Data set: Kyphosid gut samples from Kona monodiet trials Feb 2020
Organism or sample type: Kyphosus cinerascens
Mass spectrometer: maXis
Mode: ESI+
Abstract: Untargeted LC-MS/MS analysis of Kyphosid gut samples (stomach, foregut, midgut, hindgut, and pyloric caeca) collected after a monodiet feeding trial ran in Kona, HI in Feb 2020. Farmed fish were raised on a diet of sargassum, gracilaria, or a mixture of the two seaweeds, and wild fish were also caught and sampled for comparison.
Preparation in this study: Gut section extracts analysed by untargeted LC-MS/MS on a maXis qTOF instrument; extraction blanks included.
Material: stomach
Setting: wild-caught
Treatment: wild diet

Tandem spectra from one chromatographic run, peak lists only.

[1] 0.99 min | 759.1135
m/z 622.028; rel_int 100 | m/z 121.065; rel_int 38 | m/z 138.091; rel_int 18 | m/z 623.031; rel_int 14 | m/z 122.069; rel_int 4 | m/z 624.028; rel_int 3 | m/z 540.004; rel_int 2

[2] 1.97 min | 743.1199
m/z 622.028; rel_int 100 | m/z 122.096; rel_int 21 | m/z 623.032; rel_int 13 | m/z 105.071; rel_int 11 | m/z 540.002; rel_int 3

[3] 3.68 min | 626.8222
m/z 624.033; rel_int 100 | m/z 623.030; rel_int 37 | m/z 171.149; rel_int 28 | m/z 199.143; rel_int 13 | m/z 542.010; rel_int 11 | m/z 625.035; rel_int 9 | m/z 548.317; rel_int 9 | m/z 495.760; rel_int 6 | m/z 541.014; rel_int 5 | m/z 136.075; rel_int 5 | m/z 478.996; rel_int 5 | m/z 477.997; rel_int 5 | m/z 531.292; rel_int 4 | m/z 622.024; rel_int 4

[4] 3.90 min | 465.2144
m/z 146.060; rel_int 100 | m/z 261.087; rel_int 93 | m/z 231.076; rel_int 59 | m/z 186.054; rel_int 43 | m/z 160.075; rel_int 34 | m/z 170.060; rel_int 19 | m/z 233.093; rel_int 17 | m/z 406.139; rel_int 15 | m/z 262.089; rel_int 13 | m/z 147.062; rel_int 11 | m/z 232.080; rel_int 10 | m/z 191.082; rel_int 9 | m/z 174.055; rel_int 8 | m/z 378.144; rel_int 8

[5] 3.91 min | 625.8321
m/z 623.032; rel_int 100 | m/z 622.028; rel_int 41 | m/z 624.035; rel_int 19 | m/z 541.010; rel_int 10 | m/z 540.006; rel_int 8 | m/z 477.991; rel_int 4 | m/z 478.992; rel_int 4 | m/z 185.164; rel_int 4 | m/z 558.015; rel_int 3 | m/z 559.019; rel_int 3 | m/z 393.971; rel_int 3 | m/z 455.991; rel_int 3 | m/z 86.097; rel_int 3 | m/z 331.953; rel_int 2

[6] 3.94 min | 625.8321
m/z 623.031; rel_int 100 | m/z 622.029; rel_int 43 | m/z 624.035; rel_int 19 | m/z 540.006; rel_int 9 | m/z 541.010; rel_int 9 | m/z 477.987; rel_int 5 | m/z 393.971; rel_int 4 | m/z 478.989; rel_int 4 | m/z 559.018; rel_int 4 | m/z 558.015; rel_int 3 | m/z 86.097; rel_int 3 | m/z 455.987; rel_int 3 | m/z 331.952; rel_int 2 | m/z 189.087; rel_int 2

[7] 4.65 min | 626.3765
m/z 623.032; rel_int 100 | m/z 624.034; rel_int 24 | m/z 541.009; rel_int 10 | m/z 559.014; rel_int 4 | m/z 478.991; rel_int 3 | m/z 477.991; rel_int 3 | m/z 540.006; rel_int 3 | m/z 331.953; rel_int 2 | m/z 394.973; rel_int 2 | m/z 542.016; rel_int 2 | m/z 476.994; rel_int 2 | m/z 173.127; rel_int 2 | m/z 456.993; rel_int 2

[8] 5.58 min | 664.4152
m/z 168.102; rel_int 100 | m/z 198.112; rel_int 46 | m/z 114.128; rel_int 17 | m/z 154.122; rel_int 16 | m/z 274.199; rel_int 14 | m/z 471.308; rel_int 11 | m/z 272.186; rel_int 10 | m/z 169.105; rel_int 8 | m/z 664.419; rel_int 7 | m/z 199.115; rel_int 4 | m/z 126.056; rel_int 4 | m/z 472.312; rel_int 3 | m/z 441.301; rel_int 3 | m/z 184.072; rel_int 2

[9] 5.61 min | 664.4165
m/z 168.102; rel_int 100 | m/z 198.113; rel_int 43 | m/z 114.127; rel_int 18 | m/z 274.202; rel_int 15 | m/z 272.184; rel_int 14 | m/z 471.305; rel_int 12 | m/z 154.122; rel_int 9 | m/z 664.417; rel_int 7 | m/z 199.116; rel_int 7 | m/z 169.106; rel_int 6 | m/z 273.184; rel_int 4 | m/z 609.224; rel_int 3 | m/z 275.209; rel_int 3 | m/z 373.156; rel_int 3

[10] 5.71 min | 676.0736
m/z 184.073; rel_int 100 | m/z 455.119; rel_int 75 | m/z 457.118; rel_int 55 | m/z 456.123; rel_int 21 | m/z 458.122; rel_int 18 | m/z 537.042; rel_int 13 | m/z 185.076; rel_int 9 | m/z 535.045; rel_int 9 | m/z 539.045; rel_int 6 | m/z 125.000; rel_int 3 | m/z 538.052; rel_int 2 | m/z 186.076; rel_int 2

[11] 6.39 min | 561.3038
m/z 561.304; rel_int 100 | m/z 507.248; rel_int 16 | m/z 104.108; rel_int 9 | m/z 184.073; rel_int 9 | m/z 146.981; rel_int 4 | m/z 86.099; rel_int 3 | m/z 361.275; rel_int 3 | m/z 164.924; rel_int 2 | m/z 203.053; rel_int 2 | m/z 259.081; rel_int 2 | m/z 129.070; rel_int 2 | m/z 93.073; rel_int 2

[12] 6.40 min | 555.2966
m/z 555.297; rel_int 100 | m/z 380.316; rel_int 8 | m/z 325.232; rel_int 5 | m/z 496.289; rel_int 4 | m/z 326.239; rel_int 4 | m/z 184.073; rel_int 3 | m/z 381.318; rel_int 2 | m/z 423.253; rel_int 2 | m/z 104.111; rel_int 2 | m/z 439.395; rel_int 2 | m/z 467.240; rel_int 2 | m/z 526.258; rel_int 2 | m/z 168.080; rel_int 2 | m/z 267.212; rel_int 1

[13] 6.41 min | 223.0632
m/z 209.012; rel_int 100 | m/z 207.031; rel_int 44 | m/z 191.001; rel_int 29 | m/z 196.974; rel_int 12 | m/z 91.055; rel_int 9

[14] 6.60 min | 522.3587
m/z 184.073; rel_int 100 | m/z 236.149; rel_int 16 | m/z 185.076; rel_int 6 | m/z 125.000; rel_int 5 | m/z 86.098; rel_int 4 | m/z 460.252; rel_int 4 | m/z 104.107; rel_int 4 | m/z 504.368; rel_int 2 | m/z 237.154; rel_int 2

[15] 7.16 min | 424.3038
m/z 424.301; rel_int 100 | m/z 364.281; rel_int 26 | m/z 367.226; rel_int 13 | m/z 307.202; rel_int 6 | m/z 383.217; rel_int 5 | m/z 342.301; rel_int 5 | m/z 107.086; rel_int 5 | m/z 264.268; rel_int 5 | m/z 324.287; rel_int 5 | m/z 365.287; rel_int 4 | m/z 243.170; rel_int 4

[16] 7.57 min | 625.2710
m/z 622.029; rel_int 100 | m/z 623.032; rel_int 26 | m/z 545.345; rel_int 19 | m/z 540.007; rel_int 13 | m/z 546.349; rel_int 7 | m/z 477.987; rel_int 5 | m/z 558.016; rel_int 5 | m/z 625.271; rel_int 4 | m/z 393.971; rel_int 3 | m/z 455.986; rel_int 3 | m/z 475.995; rel_int 3 | m/z 541.009; rel_int 3 | m/z 331.952; rel_int 2

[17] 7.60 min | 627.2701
m/z 545.346; rel_int 100 | m/z 625.271; rel_int 31 | m/z 627.273; rel_int 30 | m/z 546.351; rel_int 28 | m/z 624.035; rel_int 23 | m/z 325.213; rel_int 19 | m/z 547.358; rel_int 9 | m/z 326.214; rel_int 5 | m/z 221.152; rel_int 4 | m/z 625.041; rel_int 4 | m/z 193.157; rel_int 3 | m/z 623.017; rel_int 3

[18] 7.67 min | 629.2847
m/z 547.362; rel_int 100 | m/z 627.287; rel_int 92 | m/z 629.286; rel_int 90 | m/z 548.366; rel_int 36 | m/z 549.368; rel_int 9 | m/z 149.096; rel_int 4 | m/z 545.348; rel_int 4 | m/z 325.213; rel_int 3

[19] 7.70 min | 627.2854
m/z 547.361; rel_int 100 | m/z 627.286; rel_int 69 | m/z 624.033; rel_int 37 | m/z 548.365; rel_int 24 | m/z 545.349; rel_int 10 | m/z 625.035; rel_int 9 | m/z 542.020; rel_int 9 | m/z 277.179; rel_int 5 | m/z 625.284; rel_int 4 | m/z 592.259; rel_int 4

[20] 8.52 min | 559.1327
m/z 559.131; rel_int 100 | m/z 184.887; rel_int 4

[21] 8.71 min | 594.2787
m/z 533.255; rel_int 100 | m/z 594.278; rel_int 71 | m/z 534.259; rel_int 38 | m/z 591.249; rel_int 15 | m/z 535.263; rel_int 8 | m/z 461.237; rel_int 6 | m/z 505.212; rel_int 5 | m/z 592.261; rel_int 5 | m/z 460.220; rel_int 5 | m/z 591.504; rel_int 4 | m/z 492.246; rel_int 4

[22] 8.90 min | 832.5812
m/z 184.073; rel_int 100 | m/z 832.579; rel_int 65 | m/z 649.519; rel_int 58 | m/z 146.981; rel_int 48 | m/z 773.514; rel_int 44 | m/z 774.510; rel_int 26 | m/z 650.520; rel_int 21 | m/z 652.632; rel_int 18 | m/z 282.280; rel_int 17 | m/z 653.626; rel_int 16 | m/z 591.496; rel_int 13 | m/z 670.635; rel_int 12 | m/z 185.076; rel_int 7 | m/z 627.546; rel_int 7

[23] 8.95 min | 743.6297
m/z 743.628; rel_int 100 | m/z 380.317; rel_int 39 | m/z 741.610; rel_int 24 | m/z 184.074; rel_int 21 | m/z 439.391; rel_int 13 | m/z 264.268; rel_int 11 | m/z 740.630; rel_int 10 | m/z 381.320; rel_int 10 | m/z 116.070; rel_int 8 | m/z 265.144; rel_int 7 | m/z 265.248; rel_int 5 | m/z 440.389; rel_int 4 | m/z 189.127; rel_int 4 | m/z 382.323; rel_int 4

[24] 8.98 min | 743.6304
m/z 743.631; rel_int 100 | m/z 380.317; rel_int 63 | m/z 741.619; rel_int 26 | m/z 184.074; rel_int 21 | m/z 116.071; rel_int 18 | m/z 740.642; rel_int 13 | m/z 439.392; rel_int 12 | m/z 264.269; rel_int 11 | m/z 381.317; rel_int 11 | m/z 440.394; rel_int 5 | m/z 304.263; rel_int 4

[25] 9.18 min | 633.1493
m/z 633.150; rel_int 100 | m/z 357.069; rel_int 5 | m/z 127.040; rel_int 4 | m/z 97.027; rel_int 3 | m/z 355.070; rel_int 3 | m/z 347.101; rel_int 3

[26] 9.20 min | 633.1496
m/z 633.151; rel_int 100 | m/z 145.050; rel_int 7 | m/z 225.048; rel_int 4 | m/z 355.069; rel_int 4

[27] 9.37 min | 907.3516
m/z 907.352; rel_int 100 | m/z 283.019; rel_int 6

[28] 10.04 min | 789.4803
m/z 563.465; rel_int 100 | m/z 184.073; rel_int 24 | m/z 564.467; rel_int 24 | m/z 789.481; rel_int 24 | m/z 190.901; rel_int 12 | m/z 284.812; rel_int 9 | m/z 551.259; rel_int 6 | m/z 565.469; rel_int 5 | m/z 313.272; rel_int 5 | m/z 325.237; rel_int 5 | m/z 230.992; rel_int 5 | m/z 311.262; rel_int 4 | m/z 579.280; rel_int 4

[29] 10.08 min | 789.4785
m/z 563.466; rel_int 100 | m/z 564.468; rel_int 51 | m/z 789.483; rel_int 22 | m/z 184.073; rel_int 18 | m/z 190.901; rel_int 11 | m/z 284.816; rel_int 10 | m/z 325.236; rel_int 10 | m/z 313.276; rel_int 8 | m/z 565.486; rel_int 8 | m/z 230.992; rel_int 7 | m/z 579.281; rel_int 7 | m/z 353.267; rel_int 7 | m/z 481.231; rel_int 6 | m/z 282.817; rel_int 5

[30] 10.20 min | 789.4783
m/z 563.465; rel_int 100 | m/z 564.469; rel_int 33 | m/z 789.480; rel_int 19 | m/z 184.075; rel_int 11 | m/z 284.812; rel_int 11 | m/z 565.474; rel_int 10 | m/z 551.246; rel_int 8 | m/z 190.904; rel_int 8 | m/z 313.277; rel_int 7 | m/z 353.263; rel_int 6 | m/z 325.233; rel_int 6 | m/z 249.006; rel_int 5 | m/z 579.283; rel_int 4 | m/z 311.254; rel_int 4

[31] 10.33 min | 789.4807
m/z 563.465; rel_int 100 | m/z 564.468; rel_int 45 | m/z 789.480; rel_int 21 | m/z 184.075; rel_int 13 | m/z 325.234; rel_int 12 | m/z 551.255; rel_int 11 | m/z 565.472; rel_int 10 | m/z 190.901; rel_int 10 | m/z 284.813; rel_int 9 | m/z 353.261; rel_int 8 | m/z 313.272; rel_int 7 | m/z 249.000; rel_int 6 | m/z 230.990; rel_int 5

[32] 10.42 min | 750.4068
m/z 709.382; rel_int 100 | m/z 711.380; rel_int 55 | m/z 710.385; rel_int 51 | m/z 712.385; rel_int 20

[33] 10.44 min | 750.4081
m/z 709.382; rel_int 100 | m/z 711.380; rel_int 59 | m/z 710.384; rel_int 53 | m/z 712.382; rel_int 21 | m/z 693.350; rel_int 2 | m/z 713.377; rel_int 2 | m/z 695.359; rel_int 2

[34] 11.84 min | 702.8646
m/z 226.951; rel_int 100 | m/z 158.964; rel_int 31 | m/z 362.923; rel_int 12 | m/z 294.941; rel_int 6 | m/z 430.909; rel_int 5 | m/z 90.977; rel_int 4 | m/z 123.041; rel_int 4 | m/z 335.286; rel_int 3

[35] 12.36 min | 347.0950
m/z 347.095; rel_int 100 | m/z 329.085; rel_int 3

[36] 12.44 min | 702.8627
m/z 226.951; rel_int 100 | m/z 158.964; rel_int 18 | m/z 362.925; rel_int 16 | m/z 430.914; rel_int 7 | m/z 90.977; rel_int 6 | m/z 294.939; rel_int 5 | m/z 227.955; rel_int 5

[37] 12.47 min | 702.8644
m/z 226.951; rel_int 100 | m/z 158.964; rel_int 26 | m/z 362.925; rel_int 14 | m/z 184.073; rel_int 6 | m/z 90.976; rel_int 5 | m/z 227.955; rel_int 5 | m/z 294.938; rel_int 5 | m/z 430.916; rel_int 4
